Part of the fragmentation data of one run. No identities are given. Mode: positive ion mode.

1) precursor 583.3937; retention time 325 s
strong (>30%): 583.395
medium (5-30%): 243.127 550.318 548.295 501.185 473.288 545.387 467.331 253.245 307.184 565.377 299.136 269.210 438.288

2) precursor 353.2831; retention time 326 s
strong (>30%): 331.303 313.287
medium (5-30%): 332.296 147.082 351.264 99.064 131.086 75.025 77.005 159.112 231.058 181.050 132.086 76.026

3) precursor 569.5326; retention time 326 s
strong (>30%): 569.530
medium (5-30%): 566.569 311.314 283.286
weak (<5%): 551.516 567.399 327.326 328.337 317.251 552.530 313.288 567.572 299.302 294.189

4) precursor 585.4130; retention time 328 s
strong (>30%): 361.231 585.406 362.236
medium (5-30%): 583.261 327.232 340.149 150.057 281.130 583.359 261.038 360.217 393.974 296.268 553.291

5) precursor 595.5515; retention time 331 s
strong (>30%): 595.547
medium (5-30%): 121.103 575.463 557.463 593.363 389.344 338.354 333.252 277.209 167.103 364.298 593.480 294.248 209.063

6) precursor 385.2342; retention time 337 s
strong (>30%): 385.230
medium (5-30%): 293.132 338.340 165.088 97.065 158.973 273.034 339.341 222.193 129.073 309.352 383.315
weak (<5%): 186.157 80.947

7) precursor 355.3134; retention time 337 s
strong (>30%): 331.302 313.288
medium (5-30%): 332.303 295.283 117.071 99.064 77.006 355.313 161.098 95.015 101.048 333.311 131.087 331.155

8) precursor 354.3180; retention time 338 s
strong (>30%): 331.304 354.319 332.301 313.293
medium (5-30%): 147.082 131.086 295.285 117.072 296.277 349.263 193.890 254.870 97.101 164.905

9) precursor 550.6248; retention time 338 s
strong (>30%): 497.432 515.304 547.349 263.156 295.221 285.069 548.611 533.470 307.115 242.842 173.130 461.393 493.314 382.304

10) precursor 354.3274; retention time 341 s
strong (>30%): 331.304 313.292
medium (5-30%): 131.087 113.077 99.059 332.307 89.046 195.223 111.063 314.293 77.007 147.103 258.856 261.226

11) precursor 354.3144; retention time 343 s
strong (>30%): 331.300 77.005
medium (5-30%): 313.288 332.311 99.064 95.013 295.283 303.271 147.080 117.069 112.063 129.090 285.261 111.113

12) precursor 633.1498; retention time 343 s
strong (>30%): 633.148
medium (5-30%): 357.064 356.067
weak (<5%): 372.096 373.089 281.051 371.099 631.436 631.586 358.070 225.060 355.062 299.263 447.128

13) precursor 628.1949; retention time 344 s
strong (>30%): 371.102 355.068 223.064 372.099 356.068
medium (5-30%): 357.070 445.124 299.059 429.088 373.095 267.002 149.045 225.039 359.027

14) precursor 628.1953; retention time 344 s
strong (>30%): 355.069 371.100 372.101 223.062 356.070 297.083 445.115
medium (5-30%): 299.059 373.094 281.050 285.008 429.087 225.038 357.071

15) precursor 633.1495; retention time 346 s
strong (>30%): 633.152 331.101
medium (5-30%): 630.238 631.451 343.104 332.110 357.067 373.098 344.104 329.237 629.426 372.103 353.283 356.064

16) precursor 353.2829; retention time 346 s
strong (>30%): 353.284
medium (5-30%): 331.302 85.064 83.085
weak (<5%): 137.132 113.078 96.015 351.233 351.140 111.120 129.071 111.050 294.136 227.217

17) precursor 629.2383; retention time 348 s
strong (>30%): 331.100 343.102 629.243
medium (5-30%): 332.108 627.449 372.104 337.182 282.052 173.007 337.125 446.128 359.025 555.306 591.414

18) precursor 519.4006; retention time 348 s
strong (>30%): 239.161 519.401
medium (5-30%): 267.190 517.389 223.070 360.033 187.104 516.408 467.391 80.950 347.774 516.776 101.068 304.231

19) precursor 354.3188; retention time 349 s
strong (>30%): 331.301 313.290 354.322 131.089
medium (5-30%): 129.073 332.312 117.073 75.026 89.041 79.020 349.315 99.118 148.090 157.101

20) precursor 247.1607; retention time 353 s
strong (>30%): 124.085
medium (5-30%): 206.140 247.164 125.090 165.111 132.990 148.082 107.057 160.065
weak (<5%): 162.902 107.965 171.114 124.129

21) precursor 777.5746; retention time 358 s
strong (>30%): 184.073
medium (5-30%): 777.570 774.499 333.312 663.440 658.423 131.072 133.982 437.177 590.791 775.610 382.179 703.780 775.550

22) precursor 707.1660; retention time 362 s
strong (>30%): 707.169
medium (5-30%): 372.104 357.070 360.031
weak (<5%): 184.076 82.945 281.054 216.922 368.148 382.775 705.130 644.029 430.357 517.870

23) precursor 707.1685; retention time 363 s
strong (>30%): 707.172
weak (<5%): 373.104 356.068 355.073 644.007 374.105 430.100 165.121 357.082 541.188 139.132 280.305 342.008 371.086

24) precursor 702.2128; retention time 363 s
strong (>30%): 355.069 371.099 281.055 445.115 429.085 446.119
medium (5-30%): 359.026 373.101 184.069 223.063 285.005 225.038 372.102 299.056

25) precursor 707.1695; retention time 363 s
strong (>30%): 707.170
weak (<5%): 356.068 372.104 371.101 373.101 299.059 447.124 285.011 355.067 431.090 357.073 644.020 167.054 241.080

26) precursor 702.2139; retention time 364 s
strong (>30%): 371.100 355.069 445.121 223.063 341.014
medium (5-30%): 429.087 372.096 359.028 356.071 297.081 446.120 373.097 285.012 358.073

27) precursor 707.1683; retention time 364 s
strong (>30%): 707.169
weak (<5%): 372.101 431.091 361.017 184.077 223.058 356.062 373.094 172.995 355.062 190.979 399.053 660.576 685.272

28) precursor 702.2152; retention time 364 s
strong (>30%): 355.070 371.101 297.083 430.092 445.119 429.094 372.099
medium (5-30%): 223.066 359.021 356.069 224.059 357.215 281.048 299.056

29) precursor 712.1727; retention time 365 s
strong (>30%): 709.167 710.168
medium (5-30%): 708.176 647.553 450.242 527.750 267.064 605.966 664.503 248.871 693.579
weak (<5%): 709.090 166.971 323.127

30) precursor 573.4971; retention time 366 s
strong (>30%): 573.500
medium (5-30%): 571.440 122.940 287.948 268.788 300.806 404.731 134.999 165.055 430.665 517.465 84.087 553.432 335.793

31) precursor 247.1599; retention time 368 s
strong (>30%): 124.086
medium (5-30%): 206.140 125.090 80.949 201.989
weak (<5%): 148.093 182.965 109.042 80.899 140.032 230.136 221.921

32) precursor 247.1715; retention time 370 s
strong (>30%): 124.086
medium (5-30%): 247.168 125.090 80.948 148.086 165.113 189.107 159.065
weak (<5%): 162.098 240.870

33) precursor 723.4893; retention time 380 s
strong (>30%): 685.434 663.452
medium (5-30%): 607.392 686.433 608.392 687.433 551.339 384.140 552.328 704.450 439.204 483.050
weak (<5%): 438.413 608.290

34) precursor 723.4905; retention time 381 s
strong (>30%): 685.436 686.439
medium (5-30%): 663.458 664.454 551.334 495.265 607.382 608.415 687.449
weak (<5%): 666.461 383.135 440.210 184.072 560.500

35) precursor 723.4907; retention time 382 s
strong (>30%): 685.435 686.439 663.453
medium (5-30%): 664.454 551.331 607.390 439.199 495.269 552.331
weak (<5%): 496.270 608.404 609.396 665.441 265.022

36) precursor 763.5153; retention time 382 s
strong (>30%): 101.070
medium (5-30%): 647.555 172.899 276.014 648.545 429.083 113.071 102.073 705.196 679.016 156.046 416.769 87.973 184.067

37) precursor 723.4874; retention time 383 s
strong (>30%): 685.436
medium (5-30%): 686.444 663.455 664.464 551.330 607.391 495.271
weak (<5%): 608.395 687.448 703.454 439.196 552.329 327.073

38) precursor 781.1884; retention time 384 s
strong (>30%): 781.188
medium (5-30%): 184.073 357.064 343.009 297.080 223.068 374.102 265.967 702.011
weak (<5%): 301.050 607.380 281.050 777.556 299.055

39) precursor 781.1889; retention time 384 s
strong (>30%): 781.188
medium (5-30%): 373.103 355.071 184.073 356.073 431.089 371.100
weak (<5%): 299.077 297.082 124.086 359.061 361.029 300.067 372.098

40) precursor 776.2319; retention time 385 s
strong (>30%): 355.070 371.100 299.061 356.067 297.079 266.995 372.102 359.028 357.065
medium (5-30%): 445.117 429.092 503.099 430.086 285.008

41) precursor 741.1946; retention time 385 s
strong (>30%): 429.088 299.062 281.053 355.068 685.434 239.092 430.092 504.105 341.016
medium (5-30%): 359.036 417.031 300.062 149.041 503.110

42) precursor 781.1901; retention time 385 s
strong (>30%): 781.190
medium (5-30%): 371.101 372.103
weak (<5%): 447.119 356.072 355.069 299.061 429.089 431.090 504.106 373.104 362.030 282.054 223.060

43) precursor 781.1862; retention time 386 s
strong (>30%): 781.192
medium (5-30%): 184.070 373.099 372.106
weak (<5%): 300.065 371.099 356.072 357.072 167.054 505.102 225.059 360.024 359.063 446.112

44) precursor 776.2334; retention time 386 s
strong (>30%): 355.065 371.100 445.118 372.102 299.063 341.012 430.087 373.096 359.033
medium (5-30%): 356.067 774.554 300.061 429.092 446.121

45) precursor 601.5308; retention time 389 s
strong (>30%): 601.531
medium (5-30%): 557.503 259.057 391.009 599.470 286.990 485.723 599.278 599.510 334.981 372.062 303.913 329.846 533.129

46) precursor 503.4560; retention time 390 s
strong (>30%): 503.451
medium (5-30%): 80.950 200.856 501.354 492.902 236.908 492.592 501.400 266.028 402.774 303.836 363.151 420.816 332.773

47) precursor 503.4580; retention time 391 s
strong (>30%): 503.456
medium (5-30%): 80.947 501.367 501.006 445.085 213.009 288.851 308.833 256.820 269.075 139.052 322.992 412.704 343.766

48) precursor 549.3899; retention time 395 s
strong (>30%): 549.383 298.345 423.236 140.905 479.257 251.137 293.967 227.882 190.889 475.130
medium (5-30%): 467.959 447.224 424.983 520.274

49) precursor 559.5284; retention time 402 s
strong (>30%): 370.842 216.922 556.475 282.280 198.866 220.841 500.445 243.071 232.976 521.783 369.801 140.111 247.881 424.751

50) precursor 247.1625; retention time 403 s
strong (>30%): 124.085 247.165
medium (5-30%): 80.948 125.086 189.146 141.091 162.015 189.116 165.118 107.964 124.034 134.965
weak (<5%): 148.085 125.967

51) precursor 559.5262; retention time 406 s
strong (>30%): 328.854 242.960 257.101 278.250 297.259 356.752 226.949 80.944 389.862 446.867 513.927 482.115 256.825 186.976

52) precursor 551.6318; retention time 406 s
strong (>30%): 551.633
medium (5-30%): 437.198 216.926 435.281 274.884 331.971 372.107 190.893 208.898 282.264 495.294 367.156 347.938 549.381

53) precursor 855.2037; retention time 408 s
strong (>30%): 855.214
medium (5-30%): 372.102 356.063 437.192 371.103 685.431 357.065 497.010 149.044 285.012 221.084 377.202 447.124 147.064

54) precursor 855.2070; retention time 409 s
strong (>30%): 855.206
medium (5-30%): 371.098 372.105 447.120 373.105 355.073 446.121 281.049 299.057
weak (<5%): 503.106 445.124 356.078 225.045 689.709

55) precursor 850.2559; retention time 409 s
strong (>30%): 355.066 371.099 445.119 359.026 372.099 299.061 429.085 281.052 341.023
medium (5-30%): 356.074 373.114 301.059 342.879 297.085

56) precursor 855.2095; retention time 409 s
strong (>30%): 855.207
medium (5-30%): 355.067 371.100 373.092 281.050 357.078
weak (<5%): 504.120 224.062 797.487 431.087 446.130 375.099 432.082 448.111

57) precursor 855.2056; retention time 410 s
strong (>30%): 855.210
medium (5-30%): 372.101 355.067 300.067 356.066 281.049 371.101 432.096 373.104
weak (<5%): 223.061 360.019 447.110 196.997 300.032

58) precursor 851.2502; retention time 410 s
strong (>30%): 355.067 371.104 372.097 445.111
medium (5-30%): 374.093 341.015 431.085 223.073 356.067 357.071 206.894 224.059 290.895 193.221

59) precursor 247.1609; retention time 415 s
strong (>30%): 124.086
medium (5-30%): 80.948 247.163 189.111 206.141 125.092
weak (<5%): 82.945 165.109 148.083 230.133 129.984 127.967 202.069 121.062

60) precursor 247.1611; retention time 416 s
strong (>30%): 124.087
medium (5-30%): 80.948 247.164
weak (<5%): 117.982 189.112 126.030 230.142 205.924 125.090 180.923 188.034 191.193 206.140 191.033

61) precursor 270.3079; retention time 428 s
strong (>30%): 80.946 90.975 228.256 149.016 254.240 213.067 233.231

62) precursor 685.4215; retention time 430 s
strong (>30%): 569.381 330.832 487.788 336.985 359.036 279.001 399.871 491.682 284.905 281.843 513.860 570.396 325.125 529.760

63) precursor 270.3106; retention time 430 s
strong (>30%): 270.313
medium (5-30%): 82.947 125.013 185.208 268.302 189.114
weak (<5%): 186.221

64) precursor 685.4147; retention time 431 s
strong (>30%): 569.374 107.965 221.084 485.070 146.913 335.879 315.067 473.857 524.777
medium (5-30%): 167.050 365.839 683.486 331.970 338.752

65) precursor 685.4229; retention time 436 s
strong (>30%): 216.920 446.739 583.529 407.879 649.409 80.946 317.105 666.029 319.897 619.793 184.888 242.848 683.434 580.974

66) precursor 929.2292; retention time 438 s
strong (>30%): 929.221
medium (5-30%): 373.093 372.101 430.095 296.133 429.105 226.942 356.068 927.273 433.197 617.020 318.993 318.771 521.124

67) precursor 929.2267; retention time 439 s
strong (>30%): 929.233 355.066
medium (5-30%): 357.062 585.629 354.813 333.033 138.903 196.976 809.673 217.997 777.821 898.051 372.083 876.048

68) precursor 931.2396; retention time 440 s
strong (>30%): 929.235
medium (5-30%): 243.938 132.993 307.036 595.776 670.898 377.863 929.102 196.995 238.849 364.961 463.178 890.986 926.803

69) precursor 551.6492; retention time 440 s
strong (>30%): 298.347 548.611 208.877 385.260 299.347
medium (5-30%): 359.718 450.798 357.321 144.994 196.866 297.323 300.964 123.936 353.264

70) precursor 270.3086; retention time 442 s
strong (>30%): 254.256 81.072 231.010 187.224 198.027 210.891 186.220 210.997 80.945 148.091

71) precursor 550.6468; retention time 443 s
strong (>30%): 298.346 80.947 82.945 279.123 494.941 145.055 296.333 303.177 548.258
medium (5-30%): 505.511 136.046 379.096 226.949 548.448

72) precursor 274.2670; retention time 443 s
strong (>30%): 206.894 90.979 140.975 161.018 80.950

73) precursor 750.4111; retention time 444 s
strong (>30%): 709.384 711.386
medium (5-30%): 710.365 226.955 712.392 299.035 696.353 713.880 710.411 506.060 216.922 361.285 574.809 367.840

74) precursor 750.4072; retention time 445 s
strong (>30%): 709.384
medium (5-30%): 711.383 331.147 693.354 710.383 216.918 713.413 186.138 528.672 96.921 281.070 218.924 317.032 446.964

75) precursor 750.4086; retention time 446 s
strong (>30%): 709.381 710.399
medium (5-30%): 711.381 693.356 478.837 420.899 471.146 200.950 120.986 694.350 291.897 342.870 712.394 714.448

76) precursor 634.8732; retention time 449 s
strong (>30%): 226.952 430.915 362.934
medium (5-30%): 158.960 294.947 498.923 633.346 430.871 498.888 362.876 591.008 166.089 564.935 568.852

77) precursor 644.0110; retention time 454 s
strong (>30%): 644.008
medium (5-30%): 558.225 285.942 528.376 422.812 534.674 544.124 569.754 504.781 214.918 215.914 221.002 487.879 475.262

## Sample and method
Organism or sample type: Homo sapiens
Instrument: maXis
Preparation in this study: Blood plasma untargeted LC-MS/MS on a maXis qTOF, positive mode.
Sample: material: blood plasma; method: LC-MS/MS positive mode maXis; clinical group: before antibiotics; treatment: probe drugs (omeprazole, dextromethorphan, caffeine, midazolam); time: 005 min after dosing
Project: INN - Drug Metabolism Blood
MassIVE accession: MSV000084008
